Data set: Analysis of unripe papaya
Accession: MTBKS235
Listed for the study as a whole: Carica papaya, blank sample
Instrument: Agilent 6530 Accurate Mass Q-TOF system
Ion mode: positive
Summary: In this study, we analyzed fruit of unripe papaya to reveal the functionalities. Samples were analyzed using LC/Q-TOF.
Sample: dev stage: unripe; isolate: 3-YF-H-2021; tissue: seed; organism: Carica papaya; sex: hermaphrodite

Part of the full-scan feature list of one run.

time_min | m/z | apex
16.32 | 528.046 | 2.0e3
16.32 | 375.574 | 1.9e3
16.32 | 364.133 | 1.8e3
16.32 | 626.617 | 1.3e3
16.32 | 216.049 | 3.7e3
16.32 | 766.112 | 3.5e3
16.32 | 336.986 | 1.8e3
16.32 | 122.059 | 1.6e3
16.32 | 754.137 | 1.2e3
16.32 | 642.591 | 1.2e3
16.32 | 756.131 | 3.4e3
16.32 | 318.079 | 2.7e3
16.32 | 765.110 | 2.7e3
16.32 | 537.044 | 2.0e3
16.32 | 772.107 | 1.4e3
16.32 | 764.120 | 1.2e3
16.32 | 425.188 | 1.2e3
16.32 | 259.075 | 1.2e3
16.33 | 788.081 | 2.7e3
16.33 | 505.088 | 2.2e3
16.33 | 409.053 | 2.0e3
16.33 | 394.076 | 1.8e3
16.33 | 232.026 | 1.3e3
16.33 | 753.137 | 1.3e3
16.33 | 539.039 | 1.2e3
16.33 | 231.110 | 1.2e3
16.33 | 144.029 | 1.2e3
16.33 | 249.555 | 3.9e3
16.33 | 757.132 | 2.9e3
16.33 | 152.036 | 2.9e3
16.33 | 250.053 | 2.2e3
16.33 | 530.052 | 2.1e3
16.33 | 319.706 | 1.7e3
16.33 | 159.022 | 1.5e3
16.33 | 167.010 | 1.2e3
16.34 | 197.038 | 2.1e3
16.34 | 308.038 | 1.7e3
16.34 | 756.633 | 1.2e3
16.34 | 150.538 | 2.6e3
16.34 | 151.537 | 3.3e3
